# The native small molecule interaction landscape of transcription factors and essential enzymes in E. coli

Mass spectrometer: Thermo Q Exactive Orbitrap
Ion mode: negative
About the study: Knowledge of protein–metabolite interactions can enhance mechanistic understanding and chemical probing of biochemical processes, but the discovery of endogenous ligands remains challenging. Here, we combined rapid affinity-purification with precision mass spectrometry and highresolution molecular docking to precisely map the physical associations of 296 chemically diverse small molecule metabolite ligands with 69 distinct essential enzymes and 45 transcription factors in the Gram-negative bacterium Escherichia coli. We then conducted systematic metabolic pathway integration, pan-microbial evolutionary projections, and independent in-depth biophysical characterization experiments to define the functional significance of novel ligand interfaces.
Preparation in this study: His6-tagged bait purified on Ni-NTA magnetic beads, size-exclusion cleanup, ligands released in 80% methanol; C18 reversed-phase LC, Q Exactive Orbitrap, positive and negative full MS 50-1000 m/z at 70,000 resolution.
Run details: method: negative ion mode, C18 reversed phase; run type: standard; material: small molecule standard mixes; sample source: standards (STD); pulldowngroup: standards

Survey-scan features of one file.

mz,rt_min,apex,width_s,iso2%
591.535,7.62,4.5e4,12,-
451.253,7.62,4.1e4,15,-
393.213,7.62,4.0e4,19,-
397.186,7.62,3.9e4,32,-
153.091,7.62,3.8e4,11,-
517.300,7.62,3.7e4,10,-
443.265,7.62,3.4e4,6,-
439.415,7.64,6.2e4,42,-
561.290,7.64,4.3e4,29,-
403.270,7.64,4.0e4,16,-
383.207,7.64,4.0e4,18,-
399.275,7.64,3.4e4,27,-
353.197,7.64,3.4e4,13,-
651.556,7.65,5.5e4,36,-
231.123,7.65,3.8e4,17,-
412.351,7.65,3.6e4,9,-
385.259,7.65,3.6e4,5,-
607.567,7.67,6.1e4,19,-
835.524,7.69,6.5e4,4,-
621.546,7.69,4.1e4,14,-
467.250,7.69,4.1e4,12,-
535.472,7.69,4.1e4,9,-
519.243,7.69,3.7e4,18,-
345.191,7.69,3.7e4,27,-
454.090,7.70,4.9e4,5,-
686.849,7.70,4.6e4,9,-
214.002,7.70,3.6e4,11,-
675.665,7.72,4.3e4,39,-
353.160,7.72,4.0e4,11,-
198.931,7.72,3.9e4,31,-
250.144,7.72,3.7e4,17,-
229.180,7.72,3.2e4,12,-
223.028,7.74,4.6e4,8,-
474.853,7.74,4.0e4,10,-
545.296,7.74,3.4e4,9,-
329.197,7.74,3.4e4,9,-
313.202,7.76,3.8e4,6,-
376.296,7.76,3.8e4,15,-
214.058,7.79,3.8e4,11,-
505.302,7.81,3.9e4,15,-
404.200,7.81,3.8e4,8,-
325.128,7.81,3.5e4,6,-
605.551,7.82,5.3e4,27,-
301.202,7.82,3.5e4,6,-
369.979,7.82,3.5e4,5,-
451.415,7.82,3.3e4,7,-
537.488,7.84,4.7e4,22,-
358.936,7.84,4.0e4,10,-
383.243,7.84,3.9e4,11,-
253.144,7.84,3.8e4,12,-
270.892,7.84,3.6e4,11,-
457.207,7.84,3.5e4,18,-
535.509,7.88,6.2e4,22,-
396.392,7.88,3.9e4,13,-
369.264,7.89,4.0e4,25,-
270.252,7.89,3.3e4,10,-
565.556,7.91,5.7e4,17,-
538.902,7.91,4.0e4,19,-
366.874,7.91,3.8e4,17,-
437.363,7.91,3.6e4,7,-
269.045,7.91,3.5e4,24,-
297.206,7.93,4.4e4,45,-
367.248,7.93,4.1e4,50,-
529.300,7.94,4.2e4,8,-
305.160,7.94,3.8e4,14,-
557.298,7.96,4.2e4,10,-
411.311,7.96,4.0e4,8,-
299.223,7.96,3.7e4,14,-
453.926,7.98,4.5e4,15,-
398.928,7.98,4.4e4,21,-
173.081,7.98,4.1e4,30,-
693.603,7.98,3.8e4,9,-
270.892,7.98,3.8e4,15,-
229.180,7.99,4.1e4,20,-
385.259,7.99,4.0e4,42,-
456.886,7.99,3.4e4,7,-
310.931,7.99,3.2e4,7,-
255.087,8.01,4.5e4,106,-
474.853,8.01,4.5e4,21,-
267.123,8.01,3.8e4,5,-
185.045,8.01,3.8e4,35,-
313.202,8.01,3.7e4,13,-
525.290,8.01,3.6e4,11,-
395.192,8.01,3.3e4,11,-
167.070,8.03,3.5e4,11,-
405.176,8.03,3.5e4,9,-
461.275,8.03,3.3e4,10,-
329.233,8.05,4.1e4,46,-
157.049,8.05,3.3e4,16,-
537.290,8.06,4.7e4,135,-
383.207,8.06,3.9e4,19,-
539.270,8.08,4.8e4,17,-
401.254,8.08,4.5e4,36,-
451.415,8.08,4.4e4,17,-
253.144,8.08,4.0e4,12,-
413.327,8.08,3.8e4,12,-
309.173,8.08,3.7e4,20,-
519.243,8.10,3.7e4,16,-
343.249,8.10,3.2e4,13,-
542.841,8.11,5.7e4,81,-
535.545,8.11,5.2e4,81,-
551.504,8.11,4.6e4,21,-
345.228,8.11,4.0e4,29,-
577.321,8.13,4.8e4,99,-
538.902,8.13,4.7e4,10,-
245.139,8.13,4.5e4,29,-
325.274,8.13,4.4e4,17,-
413.181,8.13,3.9e4,25,-
481.462,8.13,3.6e4,13,-
353.197,8.13,3.6e4,28,-
540.844,8.15,6.3e4,123,-
853.589,8.15,4.8e4,29,-
570.836,8.15,4.6e4,68,-
521.913,8.15,4.6e4,20,-
378.918,8.15,4.4e4,6,-
318.916,8.15,3.9e4,14,-
325.128,8.15,3.8e4,25,-
408.196,8.15,3.3e4,10,-
472.857,8.16,5.6e4,96,-
268.895,8.16,4.9e4,82,-
230.899,8.16,4.7e4,81,-
524.872,8.16,4.3e4,13,-
365.138,8.16,4.1e4,14,-
198.931,8.16,3.6e4,6,-
608.832,8.18,5.2e4,88,-
250.929,8.18,4.5e4,9,-
369.155,8.18,4.4e4,67,-
432.232,8.18,4.0e4,32,-
579.301,8.18,4.0e4,85,-
394.604,8.20,6.5e4,133,-
301.202,8.20,4.2e4,22,-
621.582,8.20,4.2e4,16,-
253.180,8.20,3.9e4,9,-
466.915,8.22,4.0e4,26,-
509.420,8.22,3.5e4,10,-
454.891,8.23,6.3e4,96,-
395.192,8.23,3.9e4,9,-
299.222,8.23,3.7e4,13,-
451.379,8.23,3.1e4,7,-
665.608,8.25,5.4e4,25,-
511.274,8.25,4.6e4,44,-
409.332,8.25,4.4e4,16,-
649.613,8.25,4.2e4,13,-
287.186,8.27,4.4e4,107,-
383.171,8.27,4.1e4,19,-
305.160,8.27,3.8e4,10,-
593.588,8.28,4.2e4,5,-
505.301,8.28,3.9e4,11,-
405.177,8.28,3.8e4,8,-
393.213,8.30,4.6e4,54,-
383.243,8.30,4.5e4,100,-
297.207,8.30,4.3e4,39,-
250.144,8.30,3.8e4,10,-
461.275,8.30,3.6e4,14,-
437.363,8.30,3.1e4,7,-
467.447,8.32,4.3e4,15,-
329.233,8.32,4.2e4,12,-
313.202,8.32,3.8e4,15,-
493.229,8.32,3.5e4,8,-
231.123,8.34,4.7e4,101,-
270.892,8.34,3.7e4,8,-
399.275,8.35,4.2e4,10,-
404.200,8.35,3.8e4,13,-
538.902,8.37,3.9e4,6,-
227.071,8.37,3.2e4,8,-
407.228,8.39,5.2e4,157,-
661.614,8.39,4.9e4,20,-
805.595,8.40,5.6e4,5,-
424.387,8.40,4.6e4,81,-
555.213,8.40,4.0e4,7,-
321.155,8.42,3.4e4,8,-
539.270,8.44,4.9e4,15,-
243.066,8.44,4.5e4,52,-
195.138,8.44,3.9e4,24,-
313.192,8.44,3.5e4,8,-
553.284,8.45,4.5e4,70,-
610.828,8.45,4.3e4,6,-
508.481,8.45,4.1e4,12,-
300.153,8.45,3.5e4,11,-
225.149,8.47,3.6e4,16,-
534.902,8.49,4.0e4,10,-
290.090,8.49,3.3e4,15,-
363.166,8.51,5.6e4,91,-
590.865,8.51,5.1e4,65,-
565.520,8.51,4.7e4,46,-
340.293,8.51,4.7e4,80,-
301.202,8.51,4.0e4,35,-
466.915,8.51,3.9e4,5,-
467.410,8.52,4.5e4,82,-
413.254,8.52,3.5e4,13,-
311.113,8.52,3.2e4,10,-
549.560,8.54,5.4e4,80,-
549.327,8.54,5.0e4,103,-
318.163,8.54,4.9e4,146,-
511.274,8.54,4.3e4,62,-
525.290,8.54,4.2e4,11,-
411.201,8.54,4.1e4,9,-
229.180,8.54,3.9e4,10,-
704.815,8.54,3.8e4,8,-
308.081,8.54,3.8e4,17,-
250.929,8.54,3.4e4,22,-
719.655,8.56,4.0e4,14,-
529.300,8.56,4.0e4,27,-
299.222,8.56,4.0e4,27,-
383.170,8.56,3.7e4,9,-
309.173,8.56,3.6e4,24,-
461.275,8.57,4.4e4,16,-
441.212,8.57,3.7e4,20,-
485.238,8.57,3.5e4,7,-
549.291,8.61,4.4e4,115,-
318.916,8.61,3.7e4,12,-
600.894,8.63,6.1e4,80,-
594.163,8.63,5.6e4,157,-
567.300,8.63,4.8e4,123,-
319.176,8.63,4.3e4,10,-
854.592,8.63,4.2e4,13,-
431.264,8.63,4.2e4,119,-
363.202,8.63,4.1e4,41,-
167.070,8.63,4.0e4,32,-
153.091,8.63,3.9e4,36,-
411.311,8.63,3.6e4,10,-
581.317,8.64,4.7e4,79,-
253.180,8.64,4.4e4,30,-
151.039,8.64,4.4e4,116,-
397.186,8.64,3.9e4,34,-
413.327,8.64,3.6e4,16,-
409.332,8.66,5.3e4,42,-
453.926,8.66,4.9e4,76,-
287.150,8.66,4.9e4,143,-
179.034,8.66,4.5e4,90,-
524.873,8.66,4.3e4,22,-
589.901,8.68,4.9e4,113,-
303.181,8.68,4.9e4,80,-
345.228,8.68,3.9e4,5,-
605.478,8.69,5.9e4,6,-
386.904,8.69,5.1e4,74,-
345.191,8.69,4.8e4,63,-
505.301,8.69,4.3e4,14,-
431.191,8.71,5.8e4,141,-
509.296,8.71,4.4e4,35,-
334.158,8.71,4.0e4,31,-
257.212,8.73,4.8e4,126,-
432.231,8.73,3.9e4,23,-
399.166,8.73,3.9e4,17,-
411.238,8.73,3.9e4,9,-
343.249,8.73,3.8e4,15,-
227.053,8.73,3.6e4,18,-
817.560,8.74,6.1e4,4,-
620.857,8.74,5.5e4,103,-
339.144,8.74,4.7e4,103,-
409.077,8.74,4.5e4,140,-
555.213,8.74,4.1e4,17,-
688.844,8.74,3.7e4,7,-
501.270,8.76,5.5e4,116,-
319.139,8.76,4.8e4,156,-
191.107,8.76,4.7e4,118,-
417.177,8.76,4.7e4,142,-
290.090,8.76,4.7e4,27,-
401.254,8.76,4.6e4,44,-
373.150,8.76,4.5e4,91,-
287.071,8.76,4.3e4,38,-
305.160,8.76,4.2e4,25,-
479.322,8.76,4.2e4,20,-
595.170,8.76,4.0e4,17,-
704.814,8.76,3.9e4,5,-
449.275,8.76,3.7e4,15,-
717.713,8.78,5.0e4,54,-
648.851,8.78,4.3e4,57,-
525.309,8.78,3.8e4,10,-
485.275,8.78,3.5e4,8,-
792.860,8.79,5.7e4,107,-
325.128,8.79,4.4e4,54,-
214.152,8.81,4.7e4,147,-
214.058,8.81,4.1e4,60,-
432.864,8.83,5.5e4,108,-
403.270,8.83,4.6e4,75,-
267.123,8.83,4.5e4,53,-
467.303,8.83,4.0e4,11,-
441.212,8.83,3.9e4,7,-
457.207,8.83,3.6e4,8,-
363.202,8.85,4.8e4,16,-
253.144,8.85,4.0e4,42,-
531.280,8.85,3.9e4,15,-
366.874,8.85,3.3e4,8,-
253.108,8.86,4.7e4,100,-
467.250,8.86,4.6e4,49,-
197.081,8.86,4.6e4,128,-
427.197,8.86,4.4e4,92,-
308.081,8.86,4.4e4,12,-
367.248,8.86,4.0e4,17,-
243.066,8.86,3.6e4,24,-
325.274,8.88,4.1e4,13,-
385.259,8.88,4.1e4,21,-
268.895,8.88,3.8e4,8,-
451.254,8.90,5.4e4,73,-
495.442,8.90,4.2e4,7,-
404.200,8.90,4.0e4,15,-
297.207,8.91,4.2e4,25,-
521.913,8.93,5.4e4,66,-
353.160,8.93,4.8e4,76,-
509.260,8.93,4.5e4,9,-
167.070,8.95,4.2e4,41,-
383.171,8.95,4.0e4,13,-
701.539,8.95,3.7e4,13,-
502.137,8.97,6.4e4,151,-
348.908,8.98,5.3e4,88,-
577.322,8.98,4.6e4,15,-
369.264,8.98,4.4e4,76,-
505.302,8.98,4.0e4,18,-
525.291,8.98,3.9e4,7,-
393.213,8.98,3.9e4,16,-
704.814,8.98,3.8e4,14,-
341.269,9.00,5.1e4,21,-
854.592,9.00,4.7e4,47,-
413.181,9.00,4.7e4,29,-
533.259,9.02,5.0e4,207,-
383.207,9.02,4.7e4,67,-
525.309,9.02,4.4e4,44,-
353.197,9.02,4.4e4,51,-
283.080,9.02,4.2e4,37,-
466.434,9.02,4.1e4,20,-
313.202,9.02,3.8e4,25,-
305.160,9.02,3.7e4,14,-
363.166,9.03,5.3e4,43,-
570.836,9.03,4.2e4,25,-
461.275,9.03,4.0e4,16,-
227.071,9.03,3.4e4,7,-
403.233,9.05,4.9e4,120,-
385.938,9.05,4.7e4,65,-
397.186,9.05,4.2e4,22,-
479.322,9.05,4.1e4,15,-
432.232,9.05,3.9e4,4,-
395.316,9.05,3.8e4,7,-
405.177,9.05,3.6e4,8,-
547.275,9.05,3.6e4,8,-
531.280,9.07,3.6e4,7,-
411.202,9.07,3.6e4,7,-
549.327,9.08,4.4e4,35,-
595.170,9.08,4.0e4,14,-
519.243,9.10,3.8e4,8,-
253.180,9.12,3.8e4,21,-
308.081,9.13,4.4e4,7,-
228.204,9.13,4.1e4,17,-
299.222,9.13,3.7e4,9,-
268.895,9.13,3.6e4,6,-
229.180,9.13,3.5e4,13,-
314.983,9.13,3.4e4,16,-
363.202,9.19,4.1e4,9,-
502.849,9.20,4.9e4,123,-
339.254,9.20,3.4e4,7,-
185.045,9.24,4.5e4,48,-
329.233,9.24,4.3e4,19,-
409.332,9.27,4.3e4,24,-
479.483,9.29,5.9e4,47,-
401.254,9.29,4.5e4,25,-
383.170,9.29,4.2e4,8,-
577.592,9.29,3.6e4,8,-
395.316,9.31,4.6e4,19,-
421.281,9.31,4.2e4,48,-
461.276,9.31,4.2e4,32,-
299.222,9.31,3.8e4,25,-
250.144,9.31,3.4e4,10,-
157.050,9.31,3.2e4,12,-
494.502,9.32,4.9e4,36,-
467.250,9.32,4.5e4,56,-
509.296,9.32,4.4e4,8,-
437.399,9.32,4.0e4,15,-
557.298,9.32,4.0e4,8,-
153.091,9.34,3.7e4,16,-
411.202,9.34,3.7e4,9,-
432.232,9.36,4.1e4,14,-
581.317,9.36,4.0e4,26,-
704.814,9.36,4.0e4,7,-
701.539,9.36,3.9e4,14,-
413.181,9.36,3.9e4,11,-
437.436,9.36,3.8e4,19,-
334.158,9.36,3.5e4,8,-
829.605,9.37,5.4e4,6,-
460.330,9.37,3.9e4,8,-
253.144,9.37,3.9e4,13,-
255.087,9.37,3.9e4,52,-
321.174,9.37,3.6e4,8,-
290.090,9.39,3.7e4,14,-
403.270,9.41,4.1e4,25,-
191.107,9.42,4.5e4,28,-
297.207,9.42,3.8e4,15,-
341.123,9.42,3.2e4,8,-
253.180,9.44,4.0e4,14,-
511.293,9.46,3.8e4,8,-
287.071,9.48,3.8e4,8,-
441.213,9.48,3.6e4,6,-
383.171,9.48,3.5e4,18,-
807.583,9.48,3.4e4,15,-
369.155,9.49,4.9e4,52,-
308.081,9.49,4.8e4,17,-
329.124,9.49,3.9e4,6,-
383.316,9.49,3.8e4,10,-
537.291,9.51,4.4e4,10,-
341.269,9.51,4.4e4,22,-
257.175,9.51,4.3e4,38,-
